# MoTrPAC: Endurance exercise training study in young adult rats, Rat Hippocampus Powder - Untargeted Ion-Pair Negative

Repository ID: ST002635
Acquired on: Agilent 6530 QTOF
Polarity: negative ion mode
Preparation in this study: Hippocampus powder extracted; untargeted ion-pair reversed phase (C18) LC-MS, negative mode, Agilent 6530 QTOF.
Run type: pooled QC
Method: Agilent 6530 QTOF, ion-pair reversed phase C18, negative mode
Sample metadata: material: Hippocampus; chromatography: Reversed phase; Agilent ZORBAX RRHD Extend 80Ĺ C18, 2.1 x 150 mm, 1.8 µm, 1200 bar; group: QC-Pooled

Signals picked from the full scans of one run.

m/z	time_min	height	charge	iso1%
578.350	15.23	1.6e3	-	-
818.205	15.23	1.5e3	-	-
971.189	15.23	1.4e3	-	-
383.222	15.23	1.2e3	-	-
734.421	15.23	1.2e3	-	-
1084.622	15.23	1.2e3	-	-
790.588	15.23	1.1e3	-	-
369.222	15.23	1.1e3	-	-
1104.683	15.25	4.3e3	1	55
670.392	15.25	3.3e3	1	46
481.330	15.25	2.7e3	-	-
648.250	15.25	2.6e3	-	-
750.316	15.25	2.5e3	-	-
568.329	15.25	2.1e3	-	-
540.345	15.25	2.0e3	-	-
461.320	15.25	1.8e3	-	-
1189.659	15.25	1.8e3	-	-
628.360	15.25	1.6e3	-	-
999.640	15.25	1.6e3	-	-
760.428	15.25	1.4e3	-	-
697.426	15.25	1.2e3	-	-
461.365	15.25	1.2e3	-	-
708.405	15.25	1.2e3	-	-
469.029	15.25	1.1e3	-	-
112.986	15.25	1.1e3	-	-
475.328	15.25	1.0e3	-	-
684.409	15.27	3.8e3	1	37
461.291	15.27	2.8e3	-	-
630.376	15.27	2.5e3	-	-
613.289	15.27	2.2e3	1	56
707.210	15.27	2.2e3	-	-
1026.318	15.27	1.6e3	-	-
720.396	15.27	1.5e3	-	-
723.382	15.27	1.5e3	1	55
506.324	15.27	1.4e3	-	-
610.313	15.27	1.1e3	-	-
390.313	15.27	1.0e3	-	-
1004.336	15.28	4.9e3	1	46
277.218	15.28	4.3e3	-	-
534.282	15.28	3.7e3	-	-
622.234	15.28	2.5e3	-	-
1019.650	15.28	2.4e3	1	50
798.565	15.28	2.2e3	-	-
362.195	15.28	2.2e3	-	-
359.221	15.28	1.9e3	-	-
1117.565	15.28	1.9e3	1	52
528.475	15.28	1.8e3	1	49
652.383	15.28	1.7e3	-	-
1041.634	15.28	1.6e3	-	-
820.517	15.28	1.4e3	1	64
513.309	15.28	1.4e3	-	-
857.529	15.28	1.3e3	-	-
535.293	15.28	1.2e3	-	-
616.283	15.28	1.1e3	-	-
706.390	15.28	1.0e3	-	-
950.387	15.30	2.9e3	1	52
1032.592	15.30	2.9e3	1	53
1076.695	15.30	2.6e3	1	42
809.281	15.30	2.4e3	-	-
1023.646	15.30	2.3e3	1	75
806.500	15.30	1.7e3	-	-
391.209	15.30	1.7e3	-	-
655.495	15.30	1.6e3	-	-
894.258	15.30	1.5e3	-	-
956.650	15.30	1.2e3	1	69
891.284	15.30	1.1e3	-	-
497.313	15.30	1.0e3	-	-
970.135	15.32	4.8e3	1	32
1134.656	15.32	4.6e3	1	66
718.353	15.32	4.4e3	1	36
724.303	15.32	3.9e3	1	39
605.478	15.32	3.5e3	-	-
1131.680	15.32	3.4e3	1	58
309.205	15.32	2.9e3	-	-
312.178	15.32	2.5e3	-	-
807.509	15.32	2.4e3	-	-
806.305	15.32	2.2e3	1	47
804.536	15.32	1.9e3	-	-
1034.609	15.32	1.6e3	-	-
877.164	15.32	1.2e3	-	-
491.325	15.32	1.1e3	-	-
787.610	15.32	1.1e3	-	-
515.273	15.32	1.0e3	-	-
484.365	15.33	2.8e3	1	39
540.334	15.33	2.6e3	-	-
624.319	15.33	1.3e3	-	-
394.183	15.33	1.2e3	-	-
351.221	15.33	1.1e3	-	-
1067.186	15.35	4.9e3	1	40
1045.666	15.35	3.6e3	1	49
143.992	15.35	3.4e3	-	-
560.322	15.35	3.3e3	-	-
943.585	15.35	2.1e3	1	45
990.584	15.35	1.9e3	1	53
946.560	15.35	1.9e3	-	-
1067.649	15.35	1.7e3	1	63
803.329	15.35	1.7e3	-	-
1152.627	15.35	1.7e3	1	55
982.673	15.35	1.5e3	1	55
987.612	15.35	1.5e3	-	-
1052.333	15.35	1.3e3	-	-
742.276	15.35	1.3e3	-	-
487.342	15.35	1.2e3	-	-
1030.353	15.37	4.3e3	1	46
572.318	15.37	4.2e3	1	46
1152.163	15.37	3.2e3	1	39
321.210	15.37	2.5e3	-	-
902.532	15.37	2.0e3	1	63
1058.603	15.37	2.0e3	1	63
485.282	15.37	1.9e3	-	-
566.366	15.37	1.9e3	-	-
462.295	15.37	1.0e3	-	-
648.250	15.38	3.2e3	-	-
506.291	15.38	3.1e3	-	-
389.309	15.38	2.8e3	-	-
855.534	15.38	2.1e3	-	-
858.504	15.38	1.8e3	-	-
899.558	15.38	1.8e3	1	77
811.503	15.38	1.7e3	-	-
608.356	15.38	1.7e3	-	-
1143.582	15.38	1.4e3	-	-
421.237	15.38	1.4e3	-	-
699.386	15.38	1.4e3	-	-
950.588	15.38	1.4e3	-	-
683.390	15.38	1.3e3	-	-
670.365	15.38	1.2e3	-	-
161.093	15.38	1.1e3	-	-
906.562	15.38	1.0e3	-	-
680.413	15.38	1.0e3	-	-
421.292	15.40	4.4e3	-	-
1075.693	15.40	4.3e3	-	-
556.308	15.40	2.6e3	-	-
733.229	15.40	2.0e3	-	-
818.204	15.40	1.9e3	-	-
1160.674	15.40	1.4e3	1	70
903.184	15.40	1.4e3	-	-
645.279	15.40	1.3e3	-	-
862.540	15.40	1.3e3	-	-
562.313	15.40	1.1e3	-	-
999.642	15.42	3.8e3	1	48
750.317	15.42	2.9e3	1	29
1080.676	15.42	2.7e3	-	-
859.560	15.42	2.0e3	-	-
435.253	15.42	1.5e3	-	-
744.367	15.42	1.4e3	-	-
1169.596	15.42	1.3e3	-	-
816.539	15.42	1.2e3	-	-
748.549	15.43	4.9e3	1	52
1189.662	15.43	3.5e3	1	66
633.353	15.43	2.9e3	1	50
729.386	15.43	2.9e3	1	56
631.494	15.43	2.9e3	-	-
747.343	15.43	2.2e3	-	-
1101.711	15.43	2.2e3	-	-
1084.621	15.43	2.0e3	-	-
529.426	15.43	1.8e3	-	-
417.223	15.43	1.7e3	-	-
552.334	15.43	1.5e3	-	-
696.386	15.43	1.4e3	-	-
713.399	15.43	1.4e3	-	-
568.350	15.43	1.4e3	-	-
827.249	15.43	1.3e3	-	-
833.523	15.43	1.2e3	-	-
835.295	15.43	1.2e3	-	-
335.221	15.45	4.7e3	1	20
338.195	15.45	4.0e3	-	-
1178.179	15.45	3.6e3	1	34
395.246	15.45	2.0e3	-	-
507.442	15.45	1.7e3	-	-
524.311	15.45	1.4e3	-	-
1093.201	15.47	4.3e3	1	39
603.439	15.47	4.1e3	1	40
511.305	15.47	2.6e3	-	-
821.435	15.47	2.3e3	1	72
420.199	15.47	1.9e3	-	-
678.399	15.47	1.9e3	-	-
907.548	15.47	1.4e3	-	-
930.578	15.47	1.4e3	-	-
904.567	15.47	1.1e3	-	-
494.214	15.48	4.2e3	1	35
655.473	15.48	4.2e3	1	59
491.239	15.48	3.2e3	-	-
497.188	15.48	2.0e3	-	-
933.559	15.48	1.8e3	1	70
439.274	15.48	1.6e3	-	-
576.217	15.48	1.2e3	-	-
1179.632	15.48	1.2e3	-	-
945.511	15.48	1.0e3	-	-
1094.657	15.48	1.0e3	-	-
984.152	15.50	4.4e3	1	44
769.276	15.50	3.7e3	1	38
681.323	15.50	2.8e3	-	-
939.231	15.50	2.5e3	-	-
681.371	15.50	2.1e3	1	46
1120.670	15.50	1.3e3	1	58
854.253	15.52	3.3e3	-	-
544.282	15.52	2.2e3	-	-
1109.187	15.52	1.6e3	-	-
527.329	15.52	1.3e3	-	-
654.365	15.52	1.3e3	-	-
1194.164	15.52	1.1e3	-	-
483.300	15.52	1.0e3	-	-
526.459	15.52	1.0e3	-	-
579.439	15.53	2.4e3	-	-
691.216	15.53	2.2e3	-	-
725.324	15.53	1.8e3	-	-
743.447	15.53	1.6e3	-	-
738.429	15.53	1.5e3	-	-
537.323	15.53	1.4e3	-	-
630.303	15.53	1.3e3	-	-
736.412	15.53	1.2e3	-	-
521.262	15.55	4.3e3	1	31
606.239	15.55	2.6e3	-	-
447.307	15.55	2.6e3	-	-
925.541	15.55	1.8e3	1	54
861.169	15.55	1.4e3	-	-
578.347	15.55	1.4e3	-	-
906.580	15.55	1.3e3	1	62
946.149	15.55	1.3e3	-	-
880.567	15.55	1.1e3	-	-
470.258	15.57	4.7e3	-	-
549.243	15.57	4.3e3	-	-
485.144	15.57	3.6e3	1	25
558.166	15.57	3.1e3	-	-
558.261	15.57	3.0e3	-	-
909.558	15.57	2.7e3	1	45
1040.656	15.57	2.5e3	1	82
557.391	15.57	2.3e3	-	-
762.505	15.57	2.2e3	-	-
776.195	15.57	2.2e3	-	-
793.459	15.57	2.2e3	1	61
637.195	15.57	2.0e3	-	-
883.542	15.57	1.9e3	1	61
541.326	15.57	1.9e3	-	-
640.168	15.57	1.8e3	-	-
726.391	15.57	1.6e3	1	54
971.865	15.57	1.6e3	1	71
643.146	15.57	1.5e3	-	-
719.196	15.57	1.1e3	-	-
725.146	15.57	1.0e3	-	-
555.191	15.58	4.0e3	-	-
631.258	15.58	3.8e3	-	-
796.438	15.58	3.4e3	1	72
799.411	15.58	3.3e3	1	53
716.238	15.58	2.5e3	-	-
1037.678	15.58	2.3e3	1	77
608.324	15.58	2.3e3	-	-
881.410	15.58	1.6e3	-	-
801.215	15.58	1.5e3	-	-
782.571	15.58	1.3e3	1	80
971.170	15.58	1.3e3	-	-
707.391	15.58	1.3e3	1	72
884.387	15.58	1.1e3	-	-
609.279	15.60	4.1e3	-	-
390.268	15.60	3.5e3	1	29
716.234	15.60	2.2e3	-	-
634.220	15.60	2.1e3	-	-
886.192	15.60	1.5e3	-	-
939.520	15.60	1.3e3	1	69
696.375	15.60	1.1e3	-	-
511.304	15.62	3.7e3	1	29
546.285	15.62	2.0e3	-	-
520.312	15.62	1.7e3	-	-
589.389	15.62	1.5e3	-	-
711.282	15.62	1.4e3	-	-
699.387	15.62	1.1e3	-	-
575.374	15.63	2.2e3	-	-
931.675	15.63	1.8e3	-	-
873.502	15.63	1.7e3	1	64
656.316	15.63	1.5e3	-	-
870.526	15.63	1.4e3	-	-
868.561	15.63	1.3e3	-	-
704.410	15.63	1.2e3	-	-
957.633	15.63	1.1e3	1	75
1033.991	15.63	1.1e3	-	-
687.459	15.65	4.0e3	1	38
690.431	15.65	4.0e3	1	34
925.606	15.65	3.7e3	1	69
947.587	15.65	3.4e3	1	68
583.469	15.65	3.1e3	-	-
629.280	15.65	2.7e3	-	-
1117.544	15.65	2.4e3	1	49
907.676	15.65	1.9e3	-	-
595.320	15.65	1.7e3	-	-
812.584	15.65	1.6e3	1	50
609.347	15.65	1.5e3	-	-
772.442	15.65	1.1e3	-	-
983.649	15.65	1.1e3	-	-
571.337	15.67	4.4e3	1	47
1142.119	15.67	4.3e3	1	30
764.520	15.67	4.0e3	1	49
666.431	15.67	3.7e3	-	-
568.358	15.67	3.6e3	1	35
663.457	15.67	3.3e3	1	68
609.518	15.67	3.0e3	-	-
1032.567	15.67	2.9e3	1	56
449.189	15.67	2.7e3	-	-
774.566	15.67	2.5e3	1	44
626.307	15.67	2.4e3	-	-
297.153	15.67	1.8e3	-	-
849.497	15.67	1.6e3	1	54
883.675	15.67	1.4e3	-	-
616.167	15.67	1.2e3	-	-
402.298	15.67	1.2e3	-	-
714.257	15.67	1.2e3	-	-
610.217	15.67	1.2e3	-	-
801.586	15.67	1.1e3	-	-
525.241	15.68	2.3e3	-	-
528.218	15.68	2.1e3	-	-
531.192	15.68	2.1e3	-	-
461.145	15.68	1.4e3	-	-
495.301	15.68	1.3e3	-	-
534.164	15.68	1.1e3	-	-
842.484	15.68	1.0e3	-	-
567.342	15.70	3.6e3	-	-
564.367	15.70	2.4e3	-	-
911.252	15.70	1.1e3	-	-
634.338	15.72	4.0e3	1	32
998.168	15.72	3.6e3	1	33
626.350	15.72	2.6e3	1	45
438.299	15.72	2.0e3	-	-
621.337	15.72	1.7e3	-	-
231.944	15.72	1.5e3	-	-
912.488	15.72	1.2e3	-	-
737.296	15.72	1.1e3	-	-
739.413	15.72	1.1e3	-	-
652.382	15.72	1.1e3	-	-
923.527	15.73	1.6e3	1	51
491.323	15.73	1.4e3	-	-
760.592	15.73	1.1e3	-	-
480.310	15.75	3.5e3	-	-
330.252	15.75	3.0e3	-	-
414.227	15.75	2.2e3	-	-
565.371	15.75	1.3e3	-	-
735.242	15.75	1.1e3	-	-
543.342	15.77	4.4e3	1	42
805.439	15.77	3.7e3	1	68
540.366	15.77	3.0e3	1	31
627.434	15.77	2.2e3	-	-
411.253	15.77	2.1e3	-	-
868.496	15.77	1.2e3	-	-
883.252	15.77	1.1e3	-	-
840.284	15.78	3.8e3	1	37
952.403	15.78	2.5e3	1	47
667.358	15.78	1.4e3	-	-
947.521	15.78	1.2e3	-	-
1095.218	15.80	2.2e3	1	29
465.321	15.82	1.9e3	-	-
267.233	15.82	1.5e3	-	-
905.518	15.82	1.3e3	-	-
556.340	15.82	1.0e3	-	-
596.358	15.83	4.3e3	1	31
415.307	15.83	3.7e3	-	-
963.521	15.83	1.2e3	-	-
953.041	15.85	1.5e3	-	-
570.356	15.85	1.4e3	-	-
569.358	15.87	4.6e3	1	42
610.374	15.87	2.9e3	-	-
506.325	15.87	1.9e3	-	-
824.290	15.87	1.2e3	-	-
751.415	15.87	1.2e3	-	-
718.417	15.87	1.0e3	-	-
1166.697	15.88	4.9e3	1	17
701.400	15.88	2.8e3	1	43
1032.369	15.88	2.4e3	1	40
931.521	15.88	1.5e3	-	-
868.064	15.88	1.2e3	-	-
877.495	15.88	1.1e3	-	-
715.416	15.90	3.5e3	1	48
566.381	15.90	3.0e3	1	43
390.227	15.90	1.5e3	-	-
1038.017	15.90	1.5e3	-	-
800.393	15.90	1.3e3	1	48
450.298	15.90	1.2e3	-	-
698.423	15.90	1.2e3	1	52
878.504	15.90	1.1e3	-	-
305.249	15.92	4.1e3	1	28
387.253	15.92	2.2e3	-	-
907.529	15.92	2.0e3	1	67
437.268	15.92	1.2e3	-	-
546.319	15.92	1.1e3	-	-
929.509	15.92	1.1e3	-	-
410.161	15.92	1.0e3	-	-
574.333	15.93	1.6e3	-	-
712.439	15.93	1.5e3	1	67
905.197	15.95	4.8e3	1	30
990.174	15.95	4.0e3	1	38
1075.153	15.95	3.0e3	1	35
1160.129	15.95	2.8e3	1	45
1012.181	15.95	2.7e3	1	38
651.266	15.95	1.9e3	1	38
961.625	15.95	1.4e3	-	-
744.287	15.95	1.4e3	-	-
571.351	15.95	1.1e3	-	-
562.313	15.97	4.8e3	1	32
552.351	15.97	3.4e3	1	31
562.356	15.97	2.7e3	1	29
644.321	15.97	1.4e3	-	-
1088.652	15.98	3.2e3	1	65
1173.628	15.98	2.4e3	1	58
